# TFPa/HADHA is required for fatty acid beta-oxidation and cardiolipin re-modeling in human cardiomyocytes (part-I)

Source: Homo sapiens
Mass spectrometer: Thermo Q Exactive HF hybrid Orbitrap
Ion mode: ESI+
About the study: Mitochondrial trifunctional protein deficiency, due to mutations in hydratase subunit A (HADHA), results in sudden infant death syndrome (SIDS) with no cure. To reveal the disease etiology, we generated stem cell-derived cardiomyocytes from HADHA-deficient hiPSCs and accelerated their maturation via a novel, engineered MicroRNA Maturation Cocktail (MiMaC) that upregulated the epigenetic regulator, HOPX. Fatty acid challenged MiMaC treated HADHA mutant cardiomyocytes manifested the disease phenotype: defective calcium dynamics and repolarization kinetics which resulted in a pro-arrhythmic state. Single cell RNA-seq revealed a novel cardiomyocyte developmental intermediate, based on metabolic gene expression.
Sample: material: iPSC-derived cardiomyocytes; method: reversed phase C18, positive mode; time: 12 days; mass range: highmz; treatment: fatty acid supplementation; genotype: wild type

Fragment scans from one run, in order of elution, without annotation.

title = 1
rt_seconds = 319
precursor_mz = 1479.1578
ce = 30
184.0735/10000;
86.0966/1190;
745.5922/909;
744.5900/793;
185.0770/784;
1479.1638/671;
125.0001/544;
734.5675/377;
304.2114/365;
735.5720/365;
198.0891/220;
104.1072/210
END

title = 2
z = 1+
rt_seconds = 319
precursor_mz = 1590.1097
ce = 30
361.2738/10000;
390.2772/5767;
655.5677/2703;
387.2889/2690;
609.5266/2091;
95.0856/2032;
93.0701/1759;
119.0857/1746;
81.0700/1696;
91.0542/1642;
79.0545/1159;
105.0700/1139;
364.2605/1135;
203.1788/1078
END

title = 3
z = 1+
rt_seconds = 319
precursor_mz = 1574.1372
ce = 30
184.0735/10000;
734.5695/2842;
86.0964/703;
304.2122/416;
124.9998/333
END

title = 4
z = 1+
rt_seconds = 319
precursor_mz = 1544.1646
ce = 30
184.0735/10000;
86.0965/1171;
734.5700/796;
810.6005/754;
811.6052/750;
735.5729/679;
185.0771/665;
125.0000/543
END

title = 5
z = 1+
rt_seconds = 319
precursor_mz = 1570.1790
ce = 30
184.0735/10000;
86.0965/1049;
836.6168/817;
734.5676/735;
125.0000/590;
1570.1744/507
END

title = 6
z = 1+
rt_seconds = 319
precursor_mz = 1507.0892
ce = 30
146.9818/10000;
756.5511/9385;
757.5546/8149;
184.0734/7544;
86.0965/4624;
573.4852/2991;
697.4797/2915;
551.5033/2231;
698.4814/1888;
574.4887/1843;
552.5054/1826;
185.0770/781;
304.2096/778;
71.0729/665
END

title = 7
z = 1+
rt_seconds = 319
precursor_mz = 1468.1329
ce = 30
184.0734/10000;
734.5693/1835;
86.0965/1025;
1468.1301/623;
124.9999/536
END

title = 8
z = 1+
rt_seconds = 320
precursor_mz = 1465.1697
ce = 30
184.0735/10000;
86.0964/965;
734.5721/768;
731.6014/504;
124.9998/423;
304.2228/283
END

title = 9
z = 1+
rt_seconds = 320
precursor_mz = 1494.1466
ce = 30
184.0734/10000;
86.0965/1165;
760.5847/958;
734.5695/934;
1494.1458/688;
125.0000/582
END

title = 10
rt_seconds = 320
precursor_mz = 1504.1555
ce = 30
184.0735/10000;
86.0965/865;
770.6026/792;
734.5699/635;
1504.1626/633;
185.0766/617;
124.9999/468;
735.5734/409;
362.2766/266;
769.5977/225;
104.1070/217
END

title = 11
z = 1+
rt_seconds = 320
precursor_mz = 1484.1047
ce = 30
184.0735/10000;
734.5699/1837;
86.0965/683;
124.9999/371
END

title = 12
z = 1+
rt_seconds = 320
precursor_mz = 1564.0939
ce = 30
361.2735/10000;
364.2625/3635;
304.2119/3340;
184.0735/2825;
655.5655/2218;
91.0541/1042;
95.0857/1033;
81.0702/1032;
203.1794/1009;
119.0856/997;
1261.0479/748;
711.9953/740;
107.0855/723;
121.1024/710
END

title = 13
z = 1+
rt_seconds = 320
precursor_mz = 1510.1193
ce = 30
184.0734/10000;
760.5853/2734;
86.0965/743;
125.0001/367;
734.5690/299
END

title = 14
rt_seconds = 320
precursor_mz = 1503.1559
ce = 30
184.0735/10000;
361.2732/956;
86.0965/917;
734.5704/893;
362.2771/799;
735.5750/759;
1503.1602/679;
390.2768/606;
769.5919/585;
185.0774/566;
768.5921/498;
124.9998/451;
391.2802/439;
363.2796/330
END

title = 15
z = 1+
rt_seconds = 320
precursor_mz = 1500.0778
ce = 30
361.2737/10000;
390.2766/5625;
609.5226/1752;
95.0856/1627;
81.0699/1481;
91.0543/1447;
119.0856/1428;
93.0700/1147;
292.2997/1133;
79.0544/982;
203.1797/966;
121.1013/914;
750.5419/884;
133.1014/876
END

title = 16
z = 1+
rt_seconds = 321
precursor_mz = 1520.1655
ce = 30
184.0734/10000;
760.5852/1644;
86.0965/1113;
124.9999/549;
1520.1615/526
END

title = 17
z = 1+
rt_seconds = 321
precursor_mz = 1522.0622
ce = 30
184.0734/10000;
185.0768/1230;
86.0965/1135;
761.5884/641;
124.9998/629;
760.5853/409;
762.5914/353;
186.0777/216;
772.5255/214
END

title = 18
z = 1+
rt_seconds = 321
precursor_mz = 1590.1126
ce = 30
361.2733/10000;
390.2762/5156;
362.2765/3206;
391.2785/1824;
655.5663/1696;
95.0856/1659;
656.5713/1542;
81.0698/1461;
121.1010/1257;
119.0857/1255;
91.0541/1208;
609.5211/1166;
105.0699/1107;
133.1008/1051
END

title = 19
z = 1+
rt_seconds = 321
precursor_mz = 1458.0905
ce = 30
184.0735/10000;
734.5696/2686;
86.0965/995;
304.2104/622;
124.9994/340
END

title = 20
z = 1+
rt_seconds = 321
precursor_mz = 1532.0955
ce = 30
782.5668/10000;
184.0735/6230;
146.9819/5483;
599.5015/3076;
723.4935/2634;
86.0965/2612;
577.5182/1389;
185.0768/728;
304.1969/605;
81.0703/249;
86.9485/240;
304.2358/234;
95.0855/219;
71.0733/217
END

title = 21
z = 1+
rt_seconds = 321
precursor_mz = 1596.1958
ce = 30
184.0735/10000;
86.0965/1089;
125.0000/569;
185.0769/557;
760.5851/556;
836.6210/488;
837.6213/486;
761.5906/453
END

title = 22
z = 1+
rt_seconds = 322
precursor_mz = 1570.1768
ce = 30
184.0735/10000;
86.0965/932;
760.5850/747;
810.6026/738;
1570.1857/627;
124.9999/516;
836.6128/333;
734.5692/272;
304.2039/242
END

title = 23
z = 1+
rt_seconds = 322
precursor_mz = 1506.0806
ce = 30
756.5519/10000;
184.0733/8604;
146.9816/6079;
86.0964/3047;
304.2044/2644;
782.5598/2429;
697.4773/2286;
573.4861/1610;
551.5059/1006;
712.1619/657;
478.3295/576;
1424.9825/574;
723.4854/562;
991.5036/554
END

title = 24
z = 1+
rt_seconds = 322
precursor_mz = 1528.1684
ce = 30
184.0735/10000;
86.0965/1201;
760.5868/1165;
768.5895/950;
124.9999/521;
1528.1630/502
END

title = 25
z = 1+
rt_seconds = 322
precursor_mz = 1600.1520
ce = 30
184.0735/10000;
760.5869/1311;
761.5876/1180;
86.0964/757;
185.0768/598;
124.9996/386;
304.2118/356
END

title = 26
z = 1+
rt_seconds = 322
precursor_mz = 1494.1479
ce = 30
184.0735/10000;
734.5697/1456;
760.5854/1278;
86.0965/1041;
1494.1459/994;
124.9998/435
END

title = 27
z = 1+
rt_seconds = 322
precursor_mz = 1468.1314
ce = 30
184.0735/10000;
734.5696/2664;
1468.1417/978;
86.0967/862;
304.2050/463;
124.9999/378
END

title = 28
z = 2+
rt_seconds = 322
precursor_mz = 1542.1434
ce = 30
782.5671/10000;
146.9818/5229;
599.5005/4238;
1542.1449/4084;
723.4932/3284;
86.0965/2213;
577.5192/1710;
184.0734/1250;
198.0892/435;
774.5967/396;
304.2043/356;
86.9482/328;
467.2536/284;
71.0732/256
END

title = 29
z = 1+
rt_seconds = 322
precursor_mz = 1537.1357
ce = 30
184.0734/10000;
761.5890/1235;
760.5864/1184;
86.0965/819;
185.0768/557;
124.9997/437;
146.9814/318;
304.2223/255
END

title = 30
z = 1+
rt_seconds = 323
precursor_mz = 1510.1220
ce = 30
184.0735/10000;
760.5859/2025;
86.0965/764;
124.9999/338
END

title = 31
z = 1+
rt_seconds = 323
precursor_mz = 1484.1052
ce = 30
184.0735/10000;
760.5859/2054;
86.0965/710;
734.5689/493;
124.9997/287
END

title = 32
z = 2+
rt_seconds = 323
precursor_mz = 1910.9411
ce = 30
184.0735/10000;
86.0965/1561;
760.5851/1405;
782.5677/1324;
146.9818/1267;
1520.1604/961;
599.4983/918;
723.4910/720;
125.0002/564;
1521.1597/456;
761.5831/449;
1542.1239/429;
198.0888/398;
577.5181/349
END

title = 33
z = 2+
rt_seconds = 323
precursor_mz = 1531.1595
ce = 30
184.0735/10000;
1531.1432/3772;
86.0965/1720;
782.5645/1680;
760.5827/1462;
504.3454/1166;
185.0765/1011;
761.5795/834;
198.0891/796;
1520.1427/762;
771.6076/702;
1542.1285/679;
770.5963/657;
723.4878/593
END

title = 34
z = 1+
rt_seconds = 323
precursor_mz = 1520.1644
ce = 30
184.0734/10000;
760.5851/1636;
86.0965/1083;
1520.1611/628;
124.9999/549
END

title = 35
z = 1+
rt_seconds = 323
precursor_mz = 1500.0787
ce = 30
361.2750/10000;
390.2773/7568;
304.1961/6592;
712.3460/2732;
184.0732/2551;
331.0425/1846;
609.5187/1616;
648.4594/1536;
188.5706/1511;
156.1755/1439;
72.8635/1407;
999.6053/1390;
75.1212/1381;
431.4960/1362
END

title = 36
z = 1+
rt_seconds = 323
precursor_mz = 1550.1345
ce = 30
184.0734/10000;
760.5853/2074;
86.0965/917;
125.0001/408
END

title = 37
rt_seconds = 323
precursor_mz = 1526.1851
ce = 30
184.0734/10000;
185.0770/2487;
186.0779/2137;
86.0965/1242;
1526.1722/945;
763.5923/943;
764.5904/795;
762.5864/670;
124.9999/656;
304.2170/588;
87.1000/467;
761.5856/444;
765.5993/298;
760.5906/224
END

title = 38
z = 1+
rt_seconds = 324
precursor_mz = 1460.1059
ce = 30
184.0735/10000;
760.5853/2416;
86.0965/789;
125.0000/348
END

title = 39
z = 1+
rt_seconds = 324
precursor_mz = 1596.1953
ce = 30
184.0734/10000;
304.2116/1385;
86.0965/1349;
836.6090/757;
761.5870/421;
713.7647/403;
760.5763/392;
124.9998/384;
837.6157/299;
185.0764/290;
514.6591/228;
1139.5847/213;
455.5247/212;
907.6726/201
END

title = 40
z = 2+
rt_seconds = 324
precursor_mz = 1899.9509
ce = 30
184.0735/10000;
760.5827/1094;
86.0966/935;
1520.1588/853;
1521.1644/671;
125.0001/498;
185.0771/406;
761.5908/381;
1522.1519/219
END

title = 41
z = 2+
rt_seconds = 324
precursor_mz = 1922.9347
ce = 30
782.5662/10000;
146.9818/6743;
783.5727/4585;
599.5015/4377;
184.0733/4343;
723.4935/3669;
1543.1486/3447;
86.0964/3330;
1542.1486/3083;
577.5197/1860;
600.5065/1740;
304.2123/1263;
724.4941/1026;
760.5870/962
END

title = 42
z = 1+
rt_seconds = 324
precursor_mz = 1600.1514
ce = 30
184.0735/10000;
760.5849/2032;
86.0966/993;
124.9995/427;
304.2278/259
END

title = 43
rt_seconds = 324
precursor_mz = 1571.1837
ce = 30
184.0735/10000;
86.0965/1177;
185.0769/595;
125.0000/588;
1571.1901/522;
760.5883/511;
811.6046/473;
761.5862/449;
810.6014/436;
104.1071/201
END

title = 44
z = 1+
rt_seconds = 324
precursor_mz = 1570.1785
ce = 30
184.0734/10000;
810.6014/1368;
86.0965/1262;
760.5848/1204;
1570.1742/758;
124.9999/688
END

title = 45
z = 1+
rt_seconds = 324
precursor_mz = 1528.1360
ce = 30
184.0734/10000;
760.5852/1752;
86.0965/941;
124.9996/367;
768.5876/290;
1528.1454/247;
304.2226/202
END

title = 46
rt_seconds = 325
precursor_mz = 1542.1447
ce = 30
782.5671/10000;
146.9819/6094;
599.5010/4077;
723.4948/2803;
86.0965/2795;
577.5187/1622;
1542.1414/1541;
184.0737/967;
605.5484/718;
95.0857/611;
606.5519/594;
81.0701/428;
83.0857/417;
198.0889/408
END

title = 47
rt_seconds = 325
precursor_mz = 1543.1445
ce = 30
782.5671/10000;
146.9818/9814;
783.5699/9116;
86.0965/4438;
184.0735/3669;
599.5018/3665;
1543.1472/2988;
723.4938/2505;
600.5045/2416;
724.4966/2042;
577.5194/1560;
578.5232/957;
198.0883/920;
95.0855/787
END

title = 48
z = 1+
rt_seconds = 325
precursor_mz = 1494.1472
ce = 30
184.0735/10000;
760.5854/978;
86.0965/951;
734.5707/941;
1494.1501/693;
124.9998/473
END

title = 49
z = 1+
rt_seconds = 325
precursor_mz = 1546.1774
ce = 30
184.0734/10000;
86.0965/1079;
786.5997/886;
760.5852/856;
1546.1787/648;
124.9999/520
END

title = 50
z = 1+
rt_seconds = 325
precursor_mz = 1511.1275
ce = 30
184.0735/10000;
760.5854/1843;
86.0965/736;
124.9999/400;
761.5883/397
END

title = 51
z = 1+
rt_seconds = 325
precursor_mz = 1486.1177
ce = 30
184.0735/10000;
760.5843/2069;
86.0965/828;
125.0000/443;
761.5838/304;
185.0771/228
END

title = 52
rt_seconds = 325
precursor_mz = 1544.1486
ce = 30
184.0735/10000;
146.9819/6997;
783.5703/5957;
86.0965/3601;
782.5669/3430;
784.5732/3252;
1544.1510/2559;
600.5058/2273;
599.5000/1735;
724.4964/1526;
723.4894/1195;
601.5049/1058;
578.5195/1002;
577.5186/728
END

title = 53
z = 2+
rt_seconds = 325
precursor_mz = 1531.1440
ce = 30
184.0734/10000;
1531.1499/1307;
185.0770/1038;
86.0966/955;
761.5898/951;
760.5846/920;
762.5897/852;
504.3448/626;
782.5585/479;
770.6097/373;
771.6009/367;
763.5983/320
END

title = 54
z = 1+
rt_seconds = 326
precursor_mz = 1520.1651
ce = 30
184.0735/10000;
760.5856/1912;
86.0965/918;
1520.1604/607;
125.0000/474
END

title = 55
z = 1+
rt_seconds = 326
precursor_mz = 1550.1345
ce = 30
184.0735/10000;
760.5854/2067;
86.0964/826;
124.9998/353;
185.0773/233
END

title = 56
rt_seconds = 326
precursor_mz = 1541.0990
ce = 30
605.5503/10000;
184.0733/1445;
95.0856/822;
361.2732/596;
83.0855/587;
81.0699/533;
97.1012/464;
265.2522/463;
71.0856/416;
109.1007/399;
304.2287/340;
304.1875/338;
121.1012/220;
86.0965/210
END

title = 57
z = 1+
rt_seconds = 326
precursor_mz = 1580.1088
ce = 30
605.5502/10000;
184.0735/3784;
95.0856/856;
81.0699/592;
83.0859/530;
71.0855/519;
86.0964/449;
109.1008/379;
85.1010/370;
97.1011/369;
352.2838/319;
304.2292/214
END

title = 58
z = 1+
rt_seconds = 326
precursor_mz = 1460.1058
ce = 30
184.0734/10000;
761.5851/1594;
760.5833/1379;
185.0772/682;
86.0965/598;
304.2282/545;
304.1888/395;
125.0004/288;
712.7812/251
END

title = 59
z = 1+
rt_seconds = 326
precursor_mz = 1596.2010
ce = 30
184.0735/10000;
86.0965/1089;
810.6013/854;
786.6024/847;
124.9999/536;
1596.2002/495
END

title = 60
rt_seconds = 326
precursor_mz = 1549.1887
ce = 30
184.0734/10000;
185.0768/1721;
86.0965/1236;
1549.1864/814;
124.9999/643;
186.0777/606;
788.6042/416;
761.5883/395;
787.6062/393;
762.5918/351;
87.0998/204
END

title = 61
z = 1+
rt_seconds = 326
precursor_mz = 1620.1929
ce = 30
184.0734/10000;
810.6005/1501;
86.0965/1342;
125.0000/656;
1620.1897/343
END

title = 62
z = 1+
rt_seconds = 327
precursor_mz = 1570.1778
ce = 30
184.0734/10000;
86.0965/1089;
760.5856/1078;
810.6007/1003;
124.9999/573;
1570.1842/510
END

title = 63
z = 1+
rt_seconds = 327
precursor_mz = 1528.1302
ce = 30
184.0734/10000;
760.5852/2827;
86.0965/745;
125.0000/353
END

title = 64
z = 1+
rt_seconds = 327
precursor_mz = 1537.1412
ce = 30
184.0735/10000;
786.6013/1565;
86.0965/729;
124.9998/395;
628.5370/238;
185.0769/238;
787.6043/228;
304.2237/227;
627.5323/222
END

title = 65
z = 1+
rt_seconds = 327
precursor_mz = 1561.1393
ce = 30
184.0734/10000;
810.6001/2249;
86.0965/1213;
146.9814/545;
809.5892/453;
304.2164/440;
811.6000/414;
124.9998/400
END

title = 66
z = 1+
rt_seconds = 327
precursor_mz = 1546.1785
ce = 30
184.0734/10000;
86.0965/1085;
786.6001/900;
760.5848/811;
1546.1788/716;
124.9998/596
END

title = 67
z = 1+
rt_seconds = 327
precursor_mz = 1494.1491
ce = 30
184.0734/10000;
760.5846/969;
86.0965/960;
734.5693/835;
1494.1455/712;
124.9999/392;
627.5330/226;
304.1954/225
END

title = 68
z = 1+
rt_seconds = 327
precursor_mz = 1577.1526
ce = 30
184.0734/10000;
86.0965/1260;
787.6016/1052;
786.6013/938;
185.0774/742;
125.0000/510;
146.9821/360;
304.2057/339
END

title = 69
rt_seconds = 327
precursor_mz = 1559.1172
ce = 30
808.5827/10000;
146.9820/7075;
184.0735/6167;
628.5381/5068;
627.5342/4902;
625.5159/4458;
86.0964/3474;
749.5087/3123;
95.0854/1680;
304.2120/1486;
603.5312/1255;
81.0699/1017;
93.0696/468;
185.0766/428
END

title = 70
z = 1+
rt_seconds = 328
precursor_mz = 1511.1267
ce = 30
184.0735/10000;
760.5852/1665;
86.0965/825;
761.5806/386;
124.9996/340;
304.2064/334;
185.0769/319
END

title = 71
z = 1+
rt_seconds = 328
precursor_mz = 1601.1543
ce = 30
184.0734/10000;
811.6011/1254;
810.5956/1008;
86.0964/984;
185.0775/895;
125.0001/573;
146.9818/493;
186.0782/429;
304.2288/296;
304.1889/254;
809.5832/221
END

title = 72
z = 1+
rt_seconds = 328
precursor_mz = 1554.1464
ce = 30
184.0734/10000;
786.5995/1471;
86.0965/893;
124.9996/341;
760.5773/295;
304.2221/258
END

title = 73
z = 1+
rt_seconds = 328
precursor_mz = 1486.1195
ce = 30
184.0735/10000;
760.5855/1917;
86.0966/841;
304.2281/355;
786.6010/290;
124.9995/285;
1137.5887/203;
372.1420/203
END

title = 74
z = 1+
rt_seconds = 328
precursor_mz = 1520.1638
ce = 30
184.0735/10000;
760.5853/1849;
86.0965/1009;
1520.1659/792;
124.9999/525;
786.6021/265;
734.5685/201
END

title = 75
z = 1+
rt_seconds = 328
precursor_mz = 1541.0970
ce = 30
605.5494/10000;
184.0741/1426;
304.2095/1316;
361.2745/444;
95.0855/424;
81.0700/402;
185.0771/309;
109.1016/301;
790.5373/288;
71.0857/280;
352.2853/274;
390.2760/274;
97.1012/253;
765.8358/229
END

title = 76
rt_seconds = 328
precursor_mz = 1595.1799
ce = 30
146.9817/10000;
808.5823/8027;
809.5874/7417;
86.0964/5679;
184.0734/5464;
625.5140/3892;
749.5104/2505;
626.5219/2369;
1595.1727/2207;
750.5093/1727;
304.2220/1675;
603.5356/1351;
198.0898/629;
604.5321/525
END

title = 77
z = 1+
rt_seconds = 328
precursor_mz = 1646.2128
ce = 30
184.0735/10000;
86.0966/1383;
836.6147/721;
837.6232/608;
810.5973/606;
811.6000/572;
185.0768/532;
125.0003/518;
304.1932/225
END

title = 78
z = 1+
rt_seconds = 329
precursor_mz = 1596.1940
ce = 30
184.0735/10000;
86.0965/1035;
810.5999/970;
786.6008/959;
125.0000/565;
1596.1996/513
END

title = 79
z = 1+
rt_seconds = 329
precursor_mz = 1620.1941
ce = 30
184.0735/10000;
810.6007/1938;
86.0965/1619;
125.0000/606;
1620.1826/486;
146.9819/468;
304.1986/287;
808.5852/246;
625.5139/228;
71.0728/214
END

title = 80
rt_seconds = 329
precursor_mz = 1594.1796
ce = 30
808.5834/10000;
146.9819/6333;
86.0965/3772;
625.5180/3127;
749.5091/2695;
184.0731/1879;
1594.1810/1470;
304.2024/1184;
603.5350/908;
782.5662/339;
833.5768/303;
712.9493/290;
71.0731/286;
800.6097/248
END

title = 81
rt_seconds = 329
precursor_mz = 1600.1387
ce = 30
184.0735/10000;
86.0965/1667;
185.0770/1544;
810.5974/1175;
146.9820/857;
186.0784/712;
124.9998/657;
809.5768/561;
808.5753/541;
812.5990/335;
304.1989/263
END

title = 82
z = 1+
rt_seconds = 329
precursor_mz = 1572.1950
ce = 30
184.0734/10000;
787.6039/1449;
786.6008/1420;
86.0965/953;
185.0768/637;
124.9999/511
END

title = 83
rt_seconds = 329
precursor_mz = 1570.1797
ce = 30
184.0734/10000;
86.0965/1317;
810.6006/894;
760.5844/817;
125.0001/600;
1570.1808/514;
146.9815/262
END

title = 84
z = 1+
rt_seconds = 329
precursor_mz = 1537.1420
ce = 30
184.0735/10000;
786.6016/1561;
787.6051/979;
86.0965/626;
185.0771/487;
124.9997/378;
304.2321/265
END

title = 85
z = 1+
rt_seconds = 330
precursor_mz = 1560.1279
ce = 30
184.0735/10000;
809.5889/4333;
808.5840/4016;
146.9817/3972;
810.5936/2603;
86.0966/2284;
304.2065/1682;
625.5142/1652;
626.5145/834;
749.5045/685;
750.5083/558;
710.4351/465;
1132.1110/379;
496.6736/365
END

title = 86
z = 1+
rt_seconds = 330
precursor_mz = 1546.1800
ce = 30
184.0734/10000;
786.6005/1364;
760.5848/1355;
1546.1781/948;
86.0965/873;
125.0000/417
END

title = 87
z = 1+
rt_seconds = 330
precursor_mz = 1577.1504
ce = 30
184.0735/10000;
86.0965/1251;
146.9816/1176;
185.0763/1122;
787.6014/941;
786.6015/820;
304.2220/574;
808.5806/567;
125.0000/455;
809.5900/401;
749.5032/231;
186.0781/226
END

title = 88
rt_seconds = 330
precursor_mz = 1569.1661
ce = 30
184.0736/10000;
146.9819/9995;
86.0966/5928;
808.5919/5034;
809.5857/4954;
783.5706/4604;
782.5630/4224;
625.5105/2406;
749.4933/1550;
626.5262/1478;
304.2259/1028;
750.5078/965;
723.4840/956;
712.5736/763
END

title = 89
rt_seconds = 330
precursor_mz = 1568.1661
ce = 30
146.9817/10000;
184.0735/7510;
808.5828/6987;
782.5665/6782;
86.0965/6084;
625.5166/3250;
1568.1447/2142;
749.5040/2041;
599.4954/1981;
723.4886/1816;
603.5316/1803;
304.2289/883;
577.5187/853;
304.1877/647
END

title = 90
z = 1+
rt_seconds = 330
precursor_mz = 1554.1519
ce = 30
184.0735/10000;
86.0965/978;
760.5853/779;
786.6041/550;
125.0000/454;
304.2114/306;
794.6049/242
END

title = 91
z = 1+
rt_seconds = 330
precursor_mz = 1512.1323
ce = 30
184.0734/10000;
786.6069/1486;
304.2260/828;
86.0962/788;
712.6762/773;
185.0749/273;
124.9998/271;
148.1297/257;
733.0963/254;
132.5616/240;
160.5130/230;
118.7684/228;
98.1194/228;
387.6745/225
END
